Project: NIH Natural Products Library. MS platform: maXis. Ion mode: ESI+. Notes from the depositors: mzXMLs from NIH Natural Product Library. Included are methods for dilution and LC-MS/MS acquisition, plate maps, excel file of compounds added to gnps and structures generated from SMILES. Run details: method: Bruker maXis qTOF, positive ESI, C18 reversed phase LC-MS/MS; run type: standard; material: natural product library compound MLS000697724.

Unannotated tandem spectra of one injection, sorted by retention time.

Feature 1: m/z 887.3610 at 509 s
LARGE (>25%): 885.5889 / 884.6362 / 884.6242 / 838.0648 / 775.5776 / 775.5262 / 664.4048 / 663.4734 / 663.4375 / 663.3920 / 616.0557 / 601.3544 / 515.2517 / 460.8146 / 430.9095 / 408.8885 / 404.8218 / 392.1721 / 374.1629 / 365.2237 / 356.1598 / 330.1646 / 270.9712 / 256.9932 / 243.9509 / 229.1494 / 227.1512 / 226.9493 / 226.1855 / 223.1189 / 163.8509 / 158.9609 / 155.0854 / 147.0792 / 135.0061 / 121.0601

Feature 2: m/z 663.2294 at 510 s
LARGE (>25%): 661.4637 / 551.3214 / 495.2646 / 439.2070 / 383.1368 | SMALL (<25%): 660.9133 / 608.3864 / 602.4521 / 601.4534 / 595.3474 / 576.3678 / 552.3403 / 552.3048 / 497.2599 / 496.2648 / 495.1629 / 494.9858 / 489.3145 / 466.5493 / 440.2041 / 415.8810 / 377.1935 / 374.2287 / 363.1656 / 344.7816 / 336.2684 / 311.2919 / 252.0435 / 251.0302 / 225.0718 / 207.0644 / 176.0833 / 158.9636 / 147.1245 / 116.0502 / 110.1371

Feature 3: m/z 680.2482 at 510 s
LARGE (>25%): 678.4769 / 677.4720 / 664.4713 / 663.4542 / 607.3870 / 552.3328 / 551.3249 / 496.2642 / 495.2614 / 440.2013 / 439.2027 / 383.1426 / 327.0737 | SMALL (<25%): 608.3923 / 497.2593 / 471.2598 / 441.2103 / 439.2625 / 438.4412 / 411.1740 / 404.2218 / 384.1450 / 378.2165 / 355.2443 / 307.1103 / 284.1575 / 261.9208 / 253.9016 / 253.0208 / 241.9131 / 200.9477 / 184.8997 / 181.0967 / 148.1167 / 139.9156 / 135.0085

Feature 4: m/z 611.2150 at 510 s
LARGE (>25%): 609.4302 / 609.3533 / 609.0616 / 608.4103 / 580.3597 / 576.4060 / 556.7795 / 549.5895 / 479.3041 / 474.3540 / 425.3177 / 402.9743 / 323.0541 / 310.3114 / 299.0767 / 297.0940 / 284.2549 / 283.2679 / 282.2752 / 274.2114 / 268.9995 / 255.9258 / 255.2306 / 239.0858 / 226.9496 / 184.9037 / 158.9636 / 136.8905 / 135.0049 / 95.0852

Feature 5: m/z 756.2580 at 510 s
LARGE (>25%): 713.3513 / 712.3788 / 696.3184 / 686.4310 / 685.4379 / 607.3976 / 589.7227 / 523.1931 / 441.2294 / 373.1461 / 341.3275 / 280.0626 / 265.9596 / 239.0551 / 226.9515 / 97.0770 / 95.0655 | SMALL (<25%): 754.5193 / 734.8210 / 711.3805 / 685.2478 / 552.3306 / 515.2523 / 495.2701 / 474.1287 / 386.2241 / 371.1530 / 359.0205 / 352.9037 / 348.9850 / 336.1845 / 235.0531 / 232.0966 / 175.9498 / 149.0385 / 129.9870

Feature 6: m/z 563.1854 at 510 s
LARGE (>25%): 561.3934 / 560.3707 / 560.3026 / 226.9496 | SMALL (<25%): 561.5140 / 560.5236 / 560.4308 / 559.5285 / 557.7897 / 545.3704 / 526.2842 / 448.1165 / 423.9479 / 417.3068 / 392.0504 / 369.1982 / 358.1417 / 345.2293 / 343.1279 / 338.9196 / 328.7020 / 320.8543 / 311.3044 / 282.2986 / 282.1114 / 281.3013 / 244.9905 / 225.0945 / 192.0043 / 184.8848 / 173.0199 / 158.9681

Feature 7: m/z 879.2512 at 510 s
LARGE (>25%): 217.1057 | SMALL (<25%): 876.2942 / 839.0455 / 518.2881 / 474.1121 / 473.1078 / 472.1107 / 471.1054 / 372.2216 / 365.7834 / 341.3385 / 320.8614 / 317.9270 / 283.2707 / 255.9321 / 226.9477 / 220.1001 / 219.1798 / 218.1096 / 217.0663 / 215.1254 / 215.0842 / 214.1146 / 213.1379 / 206.9676 / 200.9590 / 198.9776 / 182.1347 / 180.1579 / 172.1107 / 166.9508 / 150.9593 / 145.9615 / 135.0039 / 132.9880 / 129.9930

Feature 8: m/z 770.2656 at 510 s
LARGE (>25%): 109.0813 / 108.0812 | SMALL (<25%): 744.8413 / 726.3827 / 687.9492 / 685.4430 / 685.4062 / 607.3928 / 591.3865 / 572.7564 / 558.4244 / 551.3168 / 518.3606 / 480.8304 / 441.7396 / 441.2587 / 439.1958 / 438.7880 / 436.2809 / 407.1361 / 385.1883 / 369.1408 / 357.1498 / 291.8856 / 273.1743 / 265.9658 / 255.9353 / 252.9701 / 226.9525 / 211.2414 / 158.9647 / 154.0833 / 122.1488 / 120.0070 / 110.0745 / 108.1027

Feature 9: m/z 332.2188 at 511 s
LARGE (>25%): 303.1866 / 289.1615 / 247.1259 / 241.2730 / 240.2667 / 197.0564 / 167.1026 / 158.0915 | SMALL (<25%): 285.7164 / 176.1097 / 130.9737

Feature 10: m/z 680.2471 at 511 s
LARGE (>25%): 607.3900 / 552.3286 / 551.3259 / 496.2679 / 495.2646 / 440.2114 / 439.2047 / 383.1393 / 307.1137 | SMALL (<25%): 678.2745 / 677.9635 / 677.4742 / 669.6561 / 664.4569 / 663.4519 / 609.3884 / 608.4178 / 608.3800 / 551.7991 / 507.0363 / 497.3033 / 446.1094 / 442.2128 / 441.2113 / 432.8046 / 385.1481 / 384.1414 / 380.7368 / 363.1810 / 301.9752 / 287.2932 / 272.2017 / 209.0863 / 188.0238 / 147.1157 / 135.0803

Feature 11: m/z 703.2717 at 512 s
LARGE (>25%): 701.4839 / 701.4321 / 701.3966 / 699.5304 / 669.3987 / 632.5515 / 620.4017 / 607.3981 / 591.3860 / 516.1024 / 494.4727 / 479.2520 / 376.1952 / 367.1248 / 362.9117 / 312.2922 / 311.1080 / 281.9278 / 243.9482 / 226.9507 / 216.9326 / 159.9615 / 158.9633 / 135.0803 / 133.0938 | SMALL (<25%): 700.9515 / 665.7374 / 592.8738 / 592.3813 / 575.0742 / 543.6571 / 509.3425 / 495.2696 / 365.0761 / 163.0726 / 135.0017

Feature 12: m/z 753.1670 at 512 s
LARGE (>25%): 712.3962 / 711.3745 / 710.3799 / 709.3735 / 686.4427 / 685.4305 | SMALL (<25%): 751.4139 / 750.4904 / 713.3724 / 710.1500 / 698.3666 / 696.3568 / 695.3447 / 694.3277 / 687.4464 / 686.1969 / 684.6806 / 647.3738 / 608.4139 / 607.3865 / 605.4181 / 588.7971 / 544.3534 / 496.2445 / 478.3987 / 412.8549 / 401.2785 / 353.9853 / 347.7892 / 302.7123 / 243.9361 / 226.1111 / 209.1381 / 192.9820 / 158.9657 / 137.0234

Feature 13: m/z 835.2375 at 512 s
LARGE (>25%): 173.0784 | SMALL (<25%): 833.5721 / 832.6017 / 832.4639 / 831.5891 / 831.2412 / 750.8124 / 687.4383 / 685.4417 / 684.4254 / 619.8912 / 609.3470 / 443.3142 / 392.9024 / 366.0122 / 343.0692 / 301.1975 / 265.9563 / 244.2001 / 226.9496 / 205.1280 / 177.1467 / 176.1336 / 175.1231 / 174.1244 / 174.0846 / 173.1301 / 173.1117 / 173.0463 / 172.1121 / 171.1065 / 170.0935 / 160.1025 / 134.9971 / 118.9737 / 96.0639

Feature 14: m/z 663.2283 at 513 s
LARGE (>25%): 607.3807 / 551.3281 / 496.2691 / 495.2647 / 440.2099 / 439.2037 / 383.1404 / 327.0776 | SMALL (<25%): 661.4570 / 659.8194 / 618.6827 / 608.3966 / 552.3310 / 497.2672 / 495.4867 / 411.4165 / 400.1032 / 388.7396 / 384.1500 / 383.3627 / 371.1706 / 342.1262 / 328.0761 / 307.1071 / 251.0480 / 226.1171 / 225.0757 / 213.1289 / 207.0537 / 184.8903 / 161.1341 / 158.9687 / 147.1190 / 121.0165 / 105.0732 / 104.1267

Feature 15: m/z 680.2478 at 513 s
LARGE (>25%): 608.3939 / 607.3875 / 551.3269 / 496.2686 / 495.2637 / 439.2027 / 383.1381 | SMALL (<25%): 678.4853 / 677.9117 / 677.4749 / 676.4709 / 663.4468 / 662.7264 / 609.4066 / 553.3406 / 552.3302 / 517.8174 / 497.2749 / 491.5384 / 478.2289 / 441.2292 / 440.2016 / 384.1423 / 359.6924 / 339.1435 / 327.3001 / 327.0753 / 320.0779 / 307.1105 / 297.2658 / 283.2728 / 271.8964 / 270.9422 / 244.0291 / 207.0711 / 147.1144

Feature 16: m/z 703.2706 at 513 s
LARGE (>25%): 701.6051 / 701.4102 / 700.3351 / 698.0459 / 686.4421 / 685.4167 / 661.4410 / 592.3792 / 591.3938 / 551.3187 / 479.2720 / 462.2521 / 461.2614 / 461.2240 / 439.2060 / 433.8072 / 429.2470 / 410.8919 / 383.1422 / 361.9001 / 349.1155 / 332.8650 / 327.0805 / 309.3658 / 297.9010 / 284.2585 / 275.7496 / 267.1488 / 259.1263 / 255.0512 / 226.9508 / 195.1001 / 158.9634 | SMALL (<25%): 687.5062 / 440.1184 / 110.9282

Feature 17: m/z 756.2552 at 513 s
LARGE (>25%): 686.4393 / 685.4351 / 226.9507 | SMALL (<25%): 752.9791 / 736.1495 / 712.3804 / 711.3789 / 687.4297 / 686.6663 / 670.4341 / 653.3223 / 647.4396 / 553.3733 / 552.3220 / 551.3285 / 541.2328 / 539.9140 / 520.3749 / 505.9927 / 495.2639 / 486.3630 / 472.2761 / 439.1989 / 428.2003 / 423.3093 / 415.2362 / 413.2352 / 384.1542 / 364.1640 / 335.0654 / 320.1667 / 301.1284 / 256.1394 / 197.9796 / 172.8892 / 129.9894

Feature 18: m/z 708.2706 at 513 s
LARGE (>25%): 705.5413 / 705.4886 / 687.4631 / 663.4606 / 611.8503 / 608.3831 / 607.3922 / 552.3325 / 551.3242 / 496.2845 / 496.2484 / 496.1515 / 495.2652 / 440.2010 / 439.2059 / 383.1485 / 158.9637 | SMALL (<25%): 687.0574 / 656.3935 / 651.5329 / 609.4994 / 495.1013 / 388.2806 / 384.1541 / 349.7889 / 327.1057 / 271.1978 / 270.8996 / 251.0525 / 245.1184 / 216.9375 / 199.0929 / 197.9796 / 135.1197 / 133.0662 / 119.0888

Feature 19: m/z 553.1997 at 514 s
LARGE (>25%): 551.6344 / 551.5240 / 551.3592 / 551.3226 / 551.2390 / 550.6214 / 550.4449 / 537.4203 / 535.2955 / 512.3841 / 471.6584 / 414.2680 / 413.7011 / 408.4070 / 386.1976 / 385.1996 / 375.3045 / 365.1565 / 316.0779 / 314.1807 / 313.1866 / 299.3459 / 298.3472 / 296.9026 / 294.9716 / 291.8828 / 248.1349 / 218.9269 / 212.0207 / 211.0857 / 197.9819 / 158.9614 / 149.0170 / 144.0207 / 117.9644

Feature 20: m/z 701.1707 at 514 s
LARGE (>25%): 699.5936 / 699.5358 / 699.4778 / 698.5991 / 698.4330 / 685.4213 / 670.4556 / 633.7793 / 592.4008 / 591.4016 / 520.3710 / 480.2715 / 479.2665 / 473.3976 / 462.2613 / 461.2520 / 448.7075 / 368.1366 / 312.2950 / 311.3402 / 311.2946 / 305.0963 / 226.9525 / 219.0565 / 185.8878 / 178.0275 / 158.9630 / 155.0660 / 123.9373 | SMALL (<25%): 699.0042 / 671.4867 / 646.1346 / 567.1368 / 498.9890 / 201.0356 / 128.9569

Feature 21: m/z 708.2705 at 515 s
LARGE (>25%): 705.8562 / 663.4476 / 638.4727 / 627.4220 / 608.3863 / 607.3847 / 552.3287 / 552.3225 / 551.3265 / 495.2689 / 440.2443 / 440.2015 / 439.2055 / 383.1364 / 367.1864 / 307.1033 / 221.0642 | SMALL (<25%): 706.1418 / 705.5114 / 704.5200 / 688.4467 / 669.4592 / 664.3525 / 621.4291 / 497.2628 / 429.7755 / 421.2118 / 384.1118 / 380.6985 / 377.0107 / 369.1493 / 327.0845 / 280.2264 / 219.0889 / 215.1183 / 129.9896

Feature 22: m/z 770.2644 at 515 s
LARGE (>25%): 685.4346 / 226.9503 / 108.0822 | SMALL (<25%): 768.5356 / 768.1454 / 734.9953 / 729.9321 / 726.4197 / 704.5175 / 703.4900 / 686.4433 / 685.2806 / 661.4470 / 659.4062 / 611.4327 / 608.3818 / 551.3257 / 513.3532 / 439.2635 / 438.2838 / 435.2516 / 400.2989 / 359.1458 / 339.1476 / 289.1723 / 283.2664 / 283.2028 / 213.0043 / 171.0625 / 158.9631 / 147.0435 / 129.9918 / 111.0919 / 110.0768 / 109.0767 / 109.0394

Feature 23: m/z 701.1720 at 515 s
LARGE (>25%): 699.4935 / 699.4525 / 699.0134 / 698.9713 / 698.4893 / 686.4532 / 686.4087 / 685.4361 / 681.0293 / 673.3950 / 645.8704 / 606.1918 / 599.2876 / 592.3813 / 591.3930 / 565.8804 / 518.5058 / 479.3130 / 479.2622 / 461.2426 / 429.1602 / 424.2186 / 420.2271 / 374.1095 / 367.1271 / 311.2969 / 296.8746 / 295.2343 / 294.9327 / 265.9757 / 227.9523 / 226.9497 / 184.8902 / 158.9614 | SMALL (<25%): 487.3860 / 242.9327

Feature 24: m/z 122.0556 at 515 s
LARGE (>25%): 107.0707 / 106.0639 | SMALL (<25%): 108.0749

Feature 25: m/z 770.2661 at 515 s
LARGE (>25%): 685.4304 / 109.0760 / 108.0814 | SMALL (<25%): 768.6185 / 727.3791 / 692.4724 / 686.4333 / 685.4890 / 663.5102 / 661.4253 / 607.3911 / 600.2186 / 551.3174 / 495.2763 / 485.2485 / 479.2520 / 474.2112 / 441.7649 / 439.7884 / 439.1822 / 430.9225 / 425.2071 / 416.9411 / 415.2847 / 364.1714 / 362.8774 / 328.8464 / 319.9851 / 294.9369 / 226.9510 / 166.9869 / 158.9646 / 110.0773 / 107.9653 / 101.9006 / 97.0986

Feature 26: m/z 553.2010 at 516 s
LARGE (>25%): 551.6355 / 551.5464 / 551.5090 / 551.3675 / 551.3341 / 550.6274 / 550.3224 / 519.2765 / 510.3624 / 498.3036 / 487.4958 / 485.3362 / 485.2397 / 441.2212 / 412.0504 / 369.2098 / 328.2115 / 313.1713 / 311.2975 / 307.2514 / 283.2760 / 264.8667 / 261.1286 / 259.1774 / 250.1733 / 235.0410 / 184.9010 / 139.0718 | SMALL (<25%): 423.0757 / 406.1329 / 382.4473

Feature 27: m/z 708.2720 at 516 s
LARGE (>25%): 607.3900 / 551.3304 / 495.2657 / 439.1996 | SMALL (<25%): 706.4871 / 705.4964 / 705.4879 / 705.4266 / 693.3729 / 688.4924 / 687.4689 / 677.4554 / 663.4555 / 608.3939 / 603.0060 / 592.3668 / 553.3239 / 552.3347 / 497.2690 / 496.2592 / 480.2285 / 440.3688 / 440.2071 / 439.1417 / 416.2140 / 384.1540 / 383.1467 / 363.1656 / 341.1916 / 328.0817 / 327.0803 / 308.1032 / 307.1223 / 262.1690 / 145.9953 / 105.0711

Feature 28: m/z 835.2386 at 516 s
LARGE (>25%): 173.0779 | SMALL (<25%): 833.6029 / 751.4885 / 720.4625 / 686.6971 / 686.4441 / 685.4257 / 658.4905 / 652.0102 / 551.2753 / 502.1407 / 479.3261 / 440.1683 / 434.2258 / 372.1833 / 357.1563 / 321.8677 / 313.1473 / 233.1469 / 226.9527 / 177.1393 / 176.1288 / 175.1228 / 174.1334 / 174.0835 / 173.0200 / 172.1094 / 171.0101 / 170.1107 / 158.9687 / 151.1428 / 149.0167 / 141.1496 / 134.0160 / 131.1195 / 112.9665

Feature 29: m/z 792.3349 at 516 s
LARGE (>25%): 685.4305 / 130.1601 | SMALL (<25%): 790.5224 / 789.5264 / 760.8416 / 686.4350 / 551.3475 / 498.2947 / 496.2842 / 495.4333 / 495.2755 / 460.2942 / 439.2112 / 436.1647 / 423.2845 / 371.1496 / 369.8843 / 317.8987 / 298.9082 / 273.1908 / 242.0989 / 233.0740 / 226.9513 / 162.0550 / 135.0895 / 134.0984 / 133.0778 / 132.1425 / 131.1621 / 130.1119 / 128.1465 / 128.1015 / 126.1112 / 124.0873 / 123.9370 / 115.1280

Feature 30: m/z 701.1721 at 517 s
LARGE (>25%): 698.4822 / 664.4204 / 591.3785 / 529.3412 / 509.3312 / 479.2552 / 474.2093 / 462.2458 / 397.2720 / 371.2494 / 367.1256 / 309.8267 / 300.2918 / 226.9499 / 184.8895 / 163.0754 / 158.9607 / 155.0453 | SMALL (<25%): 699.5458 / 697.5468 / 686.4280 / 685.4111 / 679.3967 / 647.4671 / 640.4772 / 615.4417 / 592.3677 / 563.4614 / 349.1078 / 322.2557 / 320.1535 / 313.2891 / 311.3004 / 285.2647 / 269.8741 / 187.1068

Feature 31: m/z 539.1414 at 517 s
LARGE (>25%): 498.2726 / 497.2739 | SMALL (<25%): 537.4719 / 537.3986 / 537.3434 / 537.2327 / 536.6193 / 528.3572 / 501.1758 / 497.1649 / 496.8788 / 493.3116 / 483.2407 / 442.1995 / 441.3240 / 441.2120 / 440.9519 / 426.2155 / 400.1651 / 392.9874 / 388.8124 / 386.1523 / 385.1713 / 379.4625 / 350.9497 / 346.9085 / 343.1599 / 320.8709 / 309.1124 / 291.1064 / 267.1606 / 239.0850 / 223.0618 / 197.0892 / 129.9888 / 107.9731

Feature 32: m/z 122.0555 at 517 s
LARGE (>25%): 107.0716 / 106.0648

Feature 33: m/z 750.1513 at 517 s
LARGE (>25%): 711.3718 / 710.3778 / 709.3755 / 693.3420 / 686.4462 / 685.4286 | SMALL (<25%): 748.5313 / 747.5743 / 747.5028 / 712.3791 / 711.4479 / 711.1992 / 696.3600 / 695.3415 / 694.3470 / 687.4403 / 684.8754 / 684.7817 / 679.4541 / 675.5270 / 655.3049 / 654.3237 / 653.3136 / 638.2830 / 630.3031 / 463.9933 / 449.1449 / 413.2495 / 383.8678 / 363.2135 / 315.0654 / 258.9937 / 245.0644 / 241.2100 / 226.9548 / 217.1007

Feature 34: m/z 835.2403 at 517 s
LARGE (>25%): 175.1225 / 173.0785 / 172.1118 | SMALL (<25%): 833.5770 / 831.5757 / 813.1358 / 714.3430 / 686.5693 / 686.4299 / 685.4286 / 685.3339 / 630.4280 / 590.3376 / 582.4979 / 391.2967 / 362.9282 / 226.9491 / 203.1025 / 177.1486 / 176.1427 / 175.0936 / 175.0752 / 174.1495 / 174.1258 / 174.0823 / 173.1293 / 172.7888 / 171.1448 / 170.0973 / 162.1177 / 158.9630 / 158.1235 / 156.0779 / 133.1552 / 107.9690 / 96.9551

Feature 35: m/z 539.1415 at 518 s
LARGE (>25%): 498.2810 / 497.2773 / 441.2126 | SMALL (<25%): 537.4099 / 537.3510 / 537.3206 / 537.2521 / 536.3340 / 499.2792 / 496.5222 / 465.2550 / 447.8710 / 442.2210 / 440.0710 / 439.9771 / 419.1332 / 352.8391 / 344.3447 / 307.1842 / 299.1207 / 268.9792 / 226.0235 / 223.0799 / 222.0852 / 211.9034 / 197.9733 / 188.0668 / 185.8978 / 158.8001 / 151.0470 / 149.0357 / 133.9834 / 129.9867 / 127.0378 / 123.1204 / 97.0297

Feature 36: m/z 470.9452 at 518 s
LARGE (>25%): 172.1144 | SMALL (<25%): 469.3853 / 468.8034 / 437.1366 / 428.2235 / 391.2577 / 385.1678 / 354.8533 / 317.1494 / 312.0414 / 286.0305 / 270.0247 / 253.8724 / 236.0330 / 221.9843 / 218.0551 / 174.1077 / 173.1177 / 170.0895 / 153.9298 / 140.9577 / 129.9821 / 129.1530 / 117.0491 / 116.1422 / 116.0522

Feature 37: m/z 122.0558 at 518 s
LARGE (>25%): 120.0786 / 107.0728 / 107.0158 / 106.0644 / 106.0441

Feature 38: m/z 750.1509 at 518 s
LARGE (>25%): 712.3795 / 711.3770 / 710.3792 / 709.3762 / 686.4367 / 685.4349 | SMALL (<25%): 736.1901 / 713.3511 / 701.7449 / 696.3438 / 695.3494 / 694.3461 / 693.3471 / 677.3000 / 675.0984 / 654.3243 / 654.2767 / 653.3201 / 650.1089 / 631.4340 / 631.4231 / 607.3745 / 533.5353 / 495.2494 / 447.1424 / 441.2966 / 424.2788 / 417.2569 / 416.7692 / 352.8242 / 347.1350 / 333.0625 / 255.0789 / 251.0914 / 226.9490 / 188.0832

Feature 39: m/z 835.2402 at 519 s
LARGE (>25%): 173.0784 | SMALL (<25%): 833.6306 / 832.6177 / 831.5843 / 813.5396 / 721.4734 / 689.4830 / 685.4297 / 638.4294 / 576.3042 / 502.3399 / 474.2791 / 388.0205 / 333.0926 / 327.0938 / 324.8910 / 265.8678 / 261.1348 / 226.9482 / 225.0730 / 224.0828 / 177.1540 / 176.1427 / 175.1203 / 175.0332 / 174.1235 / 174.0848 / 173.1062 / 172.1118 / 170.0941 / 169.1356 / 160.1057 / 158.9632 / 146.0790 / 129.9935 / 109.9322

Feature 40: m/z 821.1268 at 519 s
LARGE (>25%): 686.4363 / 685.4291 / 161.1075 | SMALL (<25%): 819.5771 / 798.5153 / 738.4869 / 687.4350 / 679.4181 / 636.0279 / 604.5202 / 588.2673 / 551.3998 / 489.3221 / 455.2977 / 431.9134 / 406.0074 / 328.1060 / 307.0970 / 226.9538 / 218.1080 / 216.9045 / 181.1230 / 163.1381 / 163.1203 / 162.1264 / 160.1116 / 159.0836 / 158.1494 / 158.0978 / 156.9570 / 156.8598 / 156.0135 / 155.1545 / 138.1013 / 132.8615 / 129.9345
